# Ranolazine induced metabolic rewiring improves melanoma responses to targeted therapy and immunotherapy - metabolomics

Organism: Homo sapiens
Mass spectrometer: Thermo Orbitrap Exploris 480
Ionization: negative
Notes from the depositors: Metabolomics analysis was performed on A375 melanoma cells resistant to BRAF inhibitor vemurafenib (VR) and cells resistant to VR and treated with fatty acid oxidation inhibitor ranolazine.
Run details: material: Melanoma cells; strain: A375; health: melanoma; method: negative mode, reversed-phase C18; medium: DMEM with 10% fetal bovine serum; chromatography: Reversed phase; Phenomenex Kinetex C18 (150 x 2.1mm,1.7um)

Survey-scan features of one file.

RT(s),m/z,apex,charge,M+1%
105,215.093,6.0e5,1,10
105,187.098,3.2e5,-,-
105,134.047,6.7e4,-,-
105,259.082,6.3e4,-,-
105,97.041,2.1e5,-,-
105,227.093,1.6e5,-,-
105,114.020,1.0e5,-,-
105,91.030,6.9e4,-,-
105,136.052,5.5e4,-,-
105,86.025,2.4e5,-,-
105,109.041,1.8e5,-,-
105,72.009,1.5e5,-,-
105,187.010,1.2e5,-,-
105,241.072,9.4e4,-,-
105,164.072,8.7e4,-,-
105,82.030,7.6e4,-,-
105,229.108,5.1e5,1,10
105,145.087,9.5e4,-,-
105,281.108,8.9e4,-,-
105,186.114,8.5e4,-,-
105,263.097,6.5e4,-,-
105,176.970,6.3e4,-,-
106,273.098,3.1e5,1,14
106,247.119,2.1e5,-,-
106,165.019,6.6e4,-,-
106,189.113,5.3e4,-,-
106,271.070,2.0e5,-,-
106,239.093,1.2e5,-,-
106,285.086,1.0e5,-,-
106,179.035,5.7e4,-,-
106,199.098,3.3e5,1,9
106,259.119,3.1e5,1,12
106,299.114,1.3e5,-,-
106,285.098,7.8e4,-,-
106,155.108,7.6e4,-,-
107,201.113,4.9e5,1,9
107,106.041,2.8e5,-,-
107,243.171,1.3e5,-,-
107,311.114,7.1e4,-,-
107,283.082,6.3e4,-,-
107,124.052,6.2e4,-,-
107,110.036,5.3e4,-,-
107,273.134,6.2e5,1,14
107,253.108,9.2e4,-,-
107,171.048,2.7e5,-,-
107,182.010,2.6e5,-,-
107,207.012,1.7e5,-,-
107,360.239,1.7e5,-,-
107,341.124,9.3e4,-,-
107,325.129,8.8e4,-,-
107,193.051,7.3e4,-,-
107,200.129,5.5e4,-,-
107,168.989,5.7e5,-,-
107,217.108,3.4e5,-,-
107,212.979,2.7e5,-,-
107,285.134,2.3e5,-,-
107,371.059,2.1e5,-,-
107,231.124,2.1e5,-,-
107,341.161,1.6e5,-,-
107,371.171,1.5e5,-,-
107,159.103,1.5e5,-,-
107,277.156,1.3e5,-,-
107,183.005,1.2e5,-,-
107,503.214,1.1e5,-,-
107,281.139,9.6e4,-,-
107,369.156,9.3e4,-,-
107,355.140,9.0e4,-,-
107,399.166,8.4e4,-,-
107,153.092,8.1e4,-,-
107,385.150,7.8e4,-,-
107,383.171,7.6e4,-,-
107,427.197,6.8e4,-,-
107,429.177,6.6e4,-,-
107,459.187,6.5e4,-,-
107,327.109,6.4e4,-,-
107,443.193,6.3e4,-,-
107,411.166,5.9e4,-,-
107,371.135,5.9e4,-,-
107,357.119,5.6e4,-,-
107,381.155,5.2e4,-,-
107,415.161,5.1e4,-,-
108,251.969,4.6e5,2,15
108,333.092,2.9e5,-,-
108,271.155,2.4e5,1,17
108,183.103,2.0e5,-,-
108,313.166,1.9e5,-,-
108,73.030,1.9e5,-,-
108,192.049,1.9e5,-,-
108,269.140,1.8e5,-,-
108,273.171,1.6e5,-,-
108,399.203,7.6e4,-,-
108,316.148,7.4e4,-,-
108,241.996,6.9e4,-,-
108,413.182,6.1e4,-,-
108,231.160,6.1e4,-,-
108,475.219,5.7e4,-,-
108,397.187,5.3e4,-,-
108,243.124,5.7e5,1,13
108,287.150,4.4e5,1,14
108,275.150,3.4e5,1,17
